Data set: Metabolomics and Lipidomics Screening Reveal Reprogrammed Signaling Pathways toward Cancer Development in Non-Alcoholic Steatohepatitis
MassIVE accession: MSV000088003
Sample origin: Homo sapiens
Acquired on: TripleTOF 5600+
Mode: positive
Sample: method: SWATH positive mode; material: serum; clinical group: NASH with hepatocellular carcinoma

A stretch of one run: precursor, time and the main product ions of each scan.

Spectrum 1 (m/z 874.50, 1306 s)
peak_mz: 307.2661; 575.5130; 577.5242; 599.5039; 603.5377; 604.5416; 605.5486; 627.5364; 851.5610; 852.5425; 852.6893; 853.5645; 854.5608; 855.5460; 857.5508; 859.5718; 860.5577; 862.6550; 863.5477; 863.6100; 863.6619; 864.5216; 865.5202; 866.5772; 867.5822; 868.5760; 869.5616; 870.6171; 871.6152; 872.4725; 872.5615; 872.6300
Abund: 119; 74; 86; 200; 357; 154; 60; 164; 108; 68; 63; 197; 217; 105; 74; 65; 87; 218; 96; 70; 77; 110; 121; 378; 240; 126; 235; 999; 665; 66; 89; 216

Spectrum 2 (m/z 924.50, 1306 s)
peak_mz: 298.9954; 307.2655; 625.5193; 627.5376; 628.5389; 629.5451; 887.5786; 888.5788; 900.6525; 901.5228; 902.5286; 903.5402; 904.5229; 904.5888; 905.5037; 905.5725; 906.5042; 907.5959; 909.5510; 910.6121; 911.6125; 912.6108; 913.5858; 914.6415; 915.6487; 916.5781; 916.6558; 917.6113; 918.6722; 919.4758; 919.6091; 920.5953; 921.4965; 921.6055; 922.6290; 924.5080
Abund: 62; 156; 102; 439; 156; 118; 73; 61; 65; 431; 238; 137; 55; 63; 76; 57; 65; 57; 94; 619; 329; 153; 123; 999; 598; 112; 195; 80; 58; 64; 116; 85; 74; 103; 60; 72

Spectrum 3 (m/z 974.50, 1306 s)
peak_mz: 307.2596; 505.3342; 739.5126; 844.5461; 937.6281; 938.6273; 942.5712; 951.5917; 952.5611; 953.6231; 954.6340; 955.6420; 956.1157; 956.6319; 957.4227; 957.6072; 957.6530; 958.3492; 958.5161; 958.6696; 959.6408; 960.6002; 960.6667; 961.5193; 961.6009; 962.5189; 962.6229; 963.4670; 963.6070; 964.4796; 964.5928; 965.4788; 966.6902; 967.5001; 969.6056; 971.6229
Abund: 203; 55; 58; 49; 118; 51; 61; 114; 69; 57; 999; 691; 56; 273; 84; 77; 50; 48; 68; 737; 636; 121; 111; 60; 105; 48; 66; 186; 131; 129; 98; 128; 52; 52; 54; 70

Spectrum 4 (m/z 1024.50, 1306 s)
peak_mz: 307.2643; 529.3428; 569.3067; 579.2349; 999.6929; 1000.6663; 1001.5375; 1001.6866; 1002.6819; 1003.0958; 1003.4270; 1003.4841; 1003.6357; 1004.6467; 1005.6683; 1006.6602; 1007.5132; 1007.6261; 1008.6349; 1009.5847; 1010.6202; 1012.5962; 1014.5225; 1015.5598; 1017.6208; 1018.4939; 1019.5933; 1020.5917; 1021.5966; 1022.6003; 1022.7473
Abund: 31; 28; 34; 24; 25; 100; 26; 27; 169; 35; 24; 26; 168; 92; 51; 39; 27; 54; 71; 26; 46; 39; 27; 35; 54; 26; 999; 585; 236; 126; 155

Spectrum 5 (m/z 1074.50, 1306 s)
peak_mz: 543.2722; 567.2881; 569.2916; 589.3414; 619.3110; 630.3317; 1051.6702; 1053.6421; 1054.5809; 1055.6705; 1057.5803; 1058.6665; 1059.6332; 1060.5343; 1061.6382; 1062.6617; 1063.6160; 1064.1027; 1064.6135; 1065.6152; 1065.7820; 1066.5614; 1066.6318; 1067.6390; 1067.7006; 1068.6444; 1069.6450; 1070.7472; 1071.3527; 1071.5746; 1072.3190
Abund: 36; 48; 42; 40; 35; 35; 80; 61; 34; 56; 38; 43; 36; 42; 59; 51; 999; 36; 616; 330; 35; 39; 81; 248; 45; 189; 92; 54; 56; 43; 46

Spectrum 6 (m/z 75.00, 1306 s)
peak_mz: 50.0162; 51.0231; 52.0295; 53.0025; 53.0406; 55.0559; 56.0495; 57.0354; 58.0352; 58.8700; 59.0498; 60.0478; 60.0825; 61.0290; 61.0398; 68.0488; 69.0457; 70.0657; 73.0659
Abund: 13; 13; 13; 148; 70; 33; 22; 13; 25; 14; 999; 89; 22; 80; 23; 22; 147; 83; 20

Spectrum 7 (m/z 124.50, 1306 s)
peak_mz: 53.0383; 55.0550; 56.0529; 58.0655; 59.0506; 59.0730; 60.0465; 61.0310; 62.9301; 65.0401; 66.0415; 67.0519; 69.0718; 72.0826; 73.0657; 77.0387; 79.0550; 80.0505; 81.0698; 84.0791; 89.0569; 91.0544; 93.0370; 93.0568; 95.0345; 100.0773; 106.0697; 107.0723; 108.0803; 115.0571; 116.0708; 118.0881; 119.0882; 120.0854; 121.0288; 122.0978
Abund: 77; 261; 98; 176; 999; 100; 118; 97; 103; 483; 160; 78; 79; 179; 300; 219; 77; 94; 111; 109; 72; 187; 83; 133; 92; 77; 74; 124; 274; 153; 134; 660; 162; 120; 169; 275

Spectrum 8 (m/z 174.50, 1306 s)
peak_mz: 55.0553; 57.0699; 69.0709; 73.0634; 77.0387; 79.0530; 81.0699; 91.0545; 93.0705; 102.0917; 105.0693; 107.0856; 119.0845; 123.0821; 128.0602; 132.0826; 134.0991; 135.0464; 135.1115; 149.0247; 149.1188; 150.0325; 152.0683; 152.1421; 156.0829; 157.0850; 158.1022; 158.1546; 159.1568; 161.1310; 162.0991; 163.0426; 163.1215; 164.1454; 170.0959; 172.1044
Abund: 169; 129; 88; 175; 136; 100; 122; 139; 168; 153; 98; 109; 97; 91; 119; 133; 88; 138; 264; 410; 109; 105; 89; 142; 107; 117; 159; 999; 100; 163; 117; 105; 135; 101; 103; 95

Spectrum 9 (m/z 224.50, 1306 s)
peak_mz: 67.0534; 79.0513; 81.0706; 93.0679; 95.0834; 105.0677; 107.0865; 109.1014; 121.0285; 121.1011; 123.1158; 129.0667; 131.0816; 133.1035; 135.0791; 135.1133; 141.0002; 145.0968; 149.0204; 153.0930; 159.0638; 161.0929; 161.1365; 163.1486; 177.0534; 177.1293; 187.1463; 189.1586; 203.1384; 205.1577; 206.1593; 207.1700; 209.1497; 217.1055; 219.1757; 220.1838
Abund: 117; 110; 107; 149; 143; 114; 111; 127; 124; 158; 105; 156; 132; 144; 124; 131; 123; 147; 734; 113; 154; 131; 128; 191; 190; 170; 292; 227; 183; 999; 197; 228; 114; 157; 113; 235

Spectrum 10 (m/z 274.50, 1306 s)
peak_mz: 55.0537; 57.0695; 67.0542; 69.0689; 71.0844; 81.0693; 83.0856; 93.0690; 95.0842; 97.0999; 107.0843; 109.0999; 111.1162; 119.0857; 121.0291; 121.1009; 123.1147; 131.0876; 133.0996; 135.1163; 137.1321; 147.1189; 149.0236; 149.1330; 150.0273; 151.1119; 161.1344; 165.1302; 175.1477; 205.0872; 233.2284; 245.2276; 251.1986; 256.2988; 263.2365; 270.2813
Abund: 34; 57; 50; 52; 30; 69; 28; 28; 69; 36; 40; 36; 23; 30; 37; 50; 33; 22; 38; 36; 24; 31; 999; 30; 125; 23; 28; 24; 22; 72; 48; 51; 37; 37; 103; 85

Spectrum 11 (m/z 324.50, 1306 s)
peak_mz: 55.0551; 57.0706; 58.0728; 67.0553; 69.0709; 71.0862; 81.0707; 83.0863; 85.1019; 89.0604; 95.0866; 96.0899; 97.1019; 99.1178; 109.1022; 111.1162; 123.1179; 125.1334; 137.1334; 139.1500; 151.1509; 165.1647; 221.2277; 239.2387; 240.2428; 241.2471; 257.2495; 258.2511; 263.2364; 279.2377; 304.3059; 312.2781; 312.3665; 313.2755; 314.2787; 315.2827
Abund: 21; 157; 14; 39; 48; 171; 89; 82; 124; 13; 142; 15; 42; 28; 99; 17; 71; 18; 60; 15; 27; 29; 59; 519; 161; 16; 199; 50; 14; 17; 13; 32; 69; 999; 934; 90

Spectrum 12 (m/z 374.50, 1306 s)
peak_mz: 57.0700; 81.0701; 119.0875; 129.0571; 133.0990; 135.1188; 149.0252; 161.1336; 171.1190; 175.1479; 266.9999; 295.2343; 313.2747; 315.2813; 329.2525; 333.2906; 337.3129; 338.3367; 352.2510; 353.2675; 354.2724; 354.3319; 355.0716; 355.2739; 356.2514; 357.1615; 357.2858; 359.2970; 361.3080; 363.3204; 367.3341; 368.3152; 368.3933; 369.2422; 370.2467; 371.2471
Abund: 22; 34; 31; 23; 22; 25; 85; 22; 26; 21; 21; 25; 26; 74; 21; 33; 29; 37; 32; 999; 411; 32; 45; 93; 30; 33; 22; 28; 67; 39; 29; 22; 33; 357; 121; 65

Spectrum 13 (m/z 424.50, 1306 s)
peak_mz: 133.0996; 135.1155; 147.1167; 161.1299; 175.1490; 291.2321; 319.2646; 361.3107; 367.3047; 373.3045; 375.3241; 377.3412; 383.3115; 385.3119; 386.3161; 387.3274; 388.3307; 389.3402; 391.3234; 395.3412; 401.3353; 402.3448; 403.3524; 404.3534; 405.3407; 406.3337; 407.3423; 409.3045; 411.3296; 412.3244; 413.3377; 414.3391; 415.3182; 419.3271; 421.3337; 422.3380
Abund: 182; 121; 134; 124; 118; 144; 121; 242; 118; 172; 201; 168; 227; 633; 166; 924; 302; 245; 162; 136; 448; 144; 999; 366; 907; 171; 228; 169; 482; 210; 345; 209; 340; 307; 571; 196

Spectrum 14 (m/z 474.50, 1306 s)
peak_mz: 223.1701; 263.2376; 279.2341; 281.2485; 293.2495; 377.3426; 385.3430; 389.3411; 395.3497; 401.3419; 403.3573; 405.3692; 411.3281; 413.3404; 414.3429; 415.3521; 419.3509; 427.3447; 429.3375; 431.3544; 432.3588; 437.3435; 438.3456; 441.3650; 445.3307; 447.3477; 449.3637; 455.3533; 457.3629; 459.2910; 461.3109; 462.3473; 463.3411; 464.3465; 465.3597; 467.3732
Abund: 536; 435; 372; 642; 525; 364; 427; 374; 843; 537; 999; 433; 510; 838; 390; 396; 601; 415; 856; 984; 390; 904; 366; 393; 487; 834; 831; 995; 509; 440; 558; 364; 891; 367; 667; 814

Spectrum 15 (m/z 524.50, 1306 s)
peak_mz: 281.0534; 281.2496; 317.2709; 403.3567; 405.2992; 437.3430; 455.3658; 465.3741; 467.3867; 473.3637; 475.3800; 483.3833; 485.3958; 491.3762; 493.3887; 499.3781; 501.3958; 502.3973; 503.3167; 503.4088; 504.3184; 504.4133; 505.3303; 506.3351; 507.3523; 508.3582; 509.3827; 510.3875; 513.3566; 514.3603; 515.3734; 517.3885; 519.4050; 520.4084; 521.4208; 522.4214
Abund: 177; 436; 202; 273; 182; 172; 217; 205; 197; 262; 291; 316; 256; 217; 210; 207; 969; 421; 461; 498; 194; 312; 789; 263; 421; 238; 514; 215; 999; 380; 427; 487; 825; 399; 596; 226

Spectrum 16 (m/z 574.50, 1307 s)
peak_mz: 279.2337; 307.2650; 501.3961; 517.3881; 519.4077; 520.4088; 521.4207; 535.3951; 537.4171; 539.4316; 550.6307; 551.3732; 551.6342; 552.3821; 553.3826; 554.3950; 555.3472; 556.3459; 557.3622; 558.3682; 559.3876; 559.4687; 560.3918; 560.4731; 561.4124; 561.4877; 562.4155; 563.2668; 564.2706; 565.2734; 567.2891; 569.4217; 571.3388
Abund: 149; 40; 48; 42; 105; 43; 70; 36; 64; 45; 285; 282; 124; 172; 119; 52; 165; 58; 317; 150; 235; 128; 123; 70; 204; 79; 63; 999; 379; 82; 71; 51; 52

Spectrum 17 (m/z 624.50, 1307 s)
peak_mz: 279.2332; 355.0705; 571.4406; 589.4447; 591.4594; 600.4755; 601.3856; 601.4528; 603.4096; 603.5289; 604.4086; 604.5333; 605.4354; 606.4451; 607.4452; 609.3903; 609.4635; 610.1829; 611.1812; 611.3685; 612.1834; 612.3754; 613.3293; 613.4283; 614.3380; 614.4548; 615.3503; 615.4467; 616.4444; 617.4557; 618.4478; 619.4767; 620.4557; 621.4160; 622.4282
Abund: 250; 417; 224; 280; 291; 266; 462; 309; 529; 693; 272; 399; 761; 351; 655; 220; 444; 669; 407; 501; 310; 330; 422; 318; 268; 236; 365; 926; 440; 982; 466; 999; 483; 918; 386

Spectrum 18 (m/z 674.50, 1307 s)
peak_mz: 184.0742; 239.2350; 313.2743; 331.2865; 332.2895; 348.3107; 349.3117; 353.2671; 354.2696; 355.2695; 369.2403; 370.2470; 413.3073; 551.3304; 551.5049; 608.4013; 650.4423; 651.2718; 651.4522; 651.5307; 652.5098; 653.4146; 655.4005; 656.3784; 657.3775; 659.3903; 661.4135; 661.5260; 662.4310; 662.5272; 663.4436; 664.4435; 665.4424; 670.5045; 671.4251
Abund: 436; 48; 213; 274; 85; 180; 50; 999; 232; 52; 261; 63; 118; 61; 48; 57; 101; 78; 81; 168; 116; 58; 70; 49; 163; 124; 74; 165; 67; 50; 304; 169; 123; 60; 67

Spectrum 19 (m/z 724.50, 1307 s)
peak_mz: 184.0720; 185.0746; 309.2784; 369.2394; 370.2458; 371.2429; 556.4415; 664.4653; 680.4426; 681.4382; 682.4474; 701.4097; 701.5571; 702.4097; 702.5594; 703.4495; 703.5717; 704.5701; 705.4749; 705.5735; 706.5054; 707.5049; 708.5034; 709.4995; 710.4873; 711.4110; 713.4732; 714.4659; 715.4792; 716.5508; 717.5167; 718.5470; 719.5627; 721.5182; 722.4719
Abund: 999; 98; 40; 35; 35; 38; 36; 39; 121; 47; 49; 94; 855; 55; 423; 35; 401; 181; 40; 75; 216; 622; 296; 142; 38; 51; 49; 36; 71; 69; 61; 34; 76; 72; 57

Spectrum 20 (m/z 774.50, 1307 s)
peak_mz: 184.0737; 185.0757; 307.2632; 751.5740; 752.5248; 753.5626; 754.5244; 755.4323; 755.5268; 756.5527; 757.5568; 758.5613; 759.5706; 760.5754; 761.4861; 761.5815; 762.5842; 763.5245; 764.5261; 765.5465; 766.4559; 767.5468; 768.5315; 769.4800; 769.5577; 770.5318; 771.5345; 772.5284; 772.5747
Abund: 999; 84; 64; 110; 75; 131; 61; 114; 90; 781; 554; 278; 140; 333; 102; 193; 80; 84; 93; 126; 66; 421; 290; 68; 244; 372; 161; 78; 105

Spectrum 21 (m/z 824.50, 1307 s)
peak_mz: 184.0728; 185.0743; 307.2620; 761.4429; 762.4444; 785.4497; 786.4597; 801.5076; 801.5894; 802.5431; 803.4868; 804.5650; 805.5463; 806.5651; 807.5744; 808.5725; 809.5765; 810.5886; 811.5012; 811.5555; 812.5162; 813.5274; 814.5421; 815.5431; 816.5770; 817.5011; 818.5016; 818.5762; 819.5247; 820.5226; 821.5260; 822.5355
Abund: 294; 21; 41; 50; 25; 84; 36; 32; 23; 77; 36; 140; 107; 999; 506; 197; 104; 42; 34; 22; 24; 42; 102; 72; 32; 39; 54; 28; 62; 351; 227; 137

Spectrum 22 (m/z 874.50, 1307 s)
peak_mz: 307.2621; 575.5053; 577.5253; 599.5042; 600.4997; 603.5348; 604.5414; 605.5443; 627.5363; 850.5334; 851.5049; 852.5339; 853.5593; 854.5712; 855.5817; 856.6009; 857.5057; 858.5408; 859.5447; 861.5349; 862.6470; 863.5361; 863.6207; 863.6573; 864.6293; 866.5774; 867.5859; 868.5401; 868.6100; 869.5506; 870.6176; 871.6140; 872.6145; 874.5097
Abund: 151; 62; 67; 139; 61; 367; 155; 89; 141; 71; 78; 122; 163; 108; 136; 79; 79; 65; 88; 73; 289; 98; 110; 73; 88; 408; 249; 85; 101; 176; 999; 621; 250; 69

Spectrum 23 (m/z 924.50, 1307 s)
peak_mz: 298.9953; 307.2628; 625.5280; 627.5333; 628.5372; 844.5557; 893.6094; 897.6038; 901.5136; 901.6141; 902.5137; 903.5312; 904.4994; 904.5583; 904.6394; 905.5895; 908.6010; 909.5216; 910.4595; 910.6106; 911.6058; 912.6271; 913.6177; 914.6392; 915.6408; 916.6450; 917.5361; 917.6555; 918.4907; 918.9130; 919.4814; 920.4468; 920.5935; 921.4682; 921.5913; 924.5129
Abund: 45; 110; 51; 351; 144; 49; 69; 61; 328; 46; 171; 165; 63; 47; 49; 56; 54; 86; 59; 623; 492; 146; 136; 999; 686; 251; 48; 77; 51; 44; 70; 47; 67; 67; 58; 71

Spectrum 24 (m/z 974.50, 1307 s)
peak_mz: 307.2630; 509.3811; 525.3220; 529.3279; 530.3191; 541.2858; 567.2764; 820.5415; 844.5220; 937.5993; 938.6148; 951.5800; 952.4290; 953.4200; 954.6396; 955.5046; 955.6345; 956.6377; 956.7346; 957.4102; 957.6139; 958.3822; 958.4797; 958.6632; 959.6528; 960.1414; 960.6364; 963.4739; 963.6038; 964.4826; 967.5594; 968.6535; 969.6354
Abund: 222; 40; 36; 42; 44; 44; 38; 36; 39; 62; 43; 47; 37; 50; 999; 65; 614; 225; 39; 39; 55; 40; 39; 525; 348; 51; 205; 108; 91; 91; 41; 37; 39

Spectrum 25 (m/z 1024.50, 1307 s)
peak_mz: 307.2642; 529.3228; 545.2839; 551.3037; 553.3136; 567.2897; 589.2971; 597.3464; 985.6729; 1000.6674; 1001.6629; 1002.6869; 1003.6431; 1004.5409; 1004.6268; 1005.4415; 1006.4865; 1006.6130; 1007.6636; 1008.4748; 1008.6172; 1009.5773; 1011.6085; 1013.5506; 1017.6476; 1018.7291; 1019.5923; 1020.5948; 1021.4519; 1021.5887; 1022.5844; 1022.7480; 1022.8613; 1024.4984
Abund: 29; 26; 25; 36; 34; 42; 44; 29; 24; 106; 37; 172; 197; 24; 52; 33; 27; 33; 28; 35; 28; 26; 40; 30; 34; 24; 999; 628; 28; 280; 140; 120; 24; 27

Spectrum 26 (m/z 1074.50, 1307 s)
peak_mz: 564.2291; 567.2844; 569.2942; 577.3926; 595.3342; 613.3361; 739.5074; 1050.5641; 1050.6631; 1051.5283; 1051.6581; 1052.3783; 1052.7111; 1053.6000; 1058.6554; 1059.4539; 1059.6367; 1061.7173; 1062.7219; 1063.6174; 1064.6240; 1065.6133; 1066.6204; 1067.6459; 1068.6586; 1069.6698; 1070.6543; 1070.7146; 1071.3770; 1071.6921
Abund: 38; 58; 43; 41; 40; 36; 48; 40; 63; 42; 78; 42; 44; 86; 35; 48; 46; 42; 36; 999; 799; 410; 144; 384; 308; 140; 54; 42; 36; 52

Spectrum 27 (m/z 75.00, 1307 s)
peak_mz: 51.0237; 52.0284; 53.0006; 53.0380; 54.0348; 55.0171; 55.0525; 56.0516; 58.0680; 59.0484; 60.0467; 60.0745; 61.0271; 61.0413; 65.0379; 67.0519; 67.9855; 68.0501; 69.0443; 70.0638; 71.0464; 72.0794; 73.0606
Abund: 65; 12; 145; 63; 12; 24; 29; 21; 28; 999; 113; 13; 63; 19; 34; 36; 14; 14; 83; 39; 21; 12; 40

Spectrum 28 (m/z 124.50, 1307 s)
peak_mz: 51.0235; 53.0397; 55.0546; 56.0563; 58.0657; 59.0496; 59.0726; 60.0517; 61.0313; 61.0653; 65.0392; 70.0653; 72.0804; 73.0660; 77.0390; 78.0366; 79.0556; 81.0706; 89.0598; 91.0545; 92.0525; 93.0582; 103.0557; 106.0668; 108.0786; 109.0113; 109.0710; 111.0410; 114.0934; 117.0790; 118.0634; 118.0874; 120.0784; 121.0290; 121.0881; 122.0963
Abund: 120; 103; 340; 83; 457; 999; 152; 114; 98; 140; 549; 159; 125; 370; 199; 121; 112; 118; 139; 196; 131; 193; 149; 87; 257; 132; 104; 127; 135; 154; 104; 754; 92; 324; 151; 279

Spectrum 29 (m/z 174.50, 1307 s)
peak_mz: 55.0530; 65.0362; 73.0636; 81.0693; 91.0525; 93.0677; 95.0841; 102.0896; 105.0700; 107.0834; 117.0617; 120.0792; 121.0264; 121.1000; 130.0669; 133.0600; 135.0446; 135.1071; 144.0735; 145.0621; 149.0226; 150.0284; 151.1073; 152.1430; 158.0910; 158.1522; 159.1566; 161.1071; 163.0351; 164.0938; 164.1417; 169.0808; 170.0631; 170.0954; 171.1478; 172.1019
Abund: 82; 72; 105; 88; 147; 117; 95; 209; 68; 111; 103; 73; 102; 102; 94; 94; 226; 185; 86; 80; 309; 119; 81; 88; 141; 999; 87; 71; 114; 85; 79; 127; 73; 134; 84; 178

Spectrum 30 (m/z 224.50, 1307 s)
peak_mz: 55.0537; 57.0684; 67.0539; 69.0700; 77.0371; 79.0531; 81.0686; 91.0542; 93.0680; 95.0842; 107.0842; 119.0847; 121.0999; 129.0677; 133.1005; 135.0764; 135.1143; 145.0981; 147.1178; 149.0233; 155.0705; 159.0631; 161.1290; 163.1477; 177.0517; 177.1266; 187.1457; 189.1617; 195.1215; 205.1569; 206.1588; 207.1718; 209.1581; 217.1054; 219.1742; 220.1789
Abund: 164; 151; 185; 136; 125; 261; 313; 290; 249; 248; 207; 158; 243; 209; 245; 165; 155; 225; 116; 999; 121; 271; 131; 160; 130; 175; 202; 184; 124; 941; 141; 232; 181; 139; 185; 269
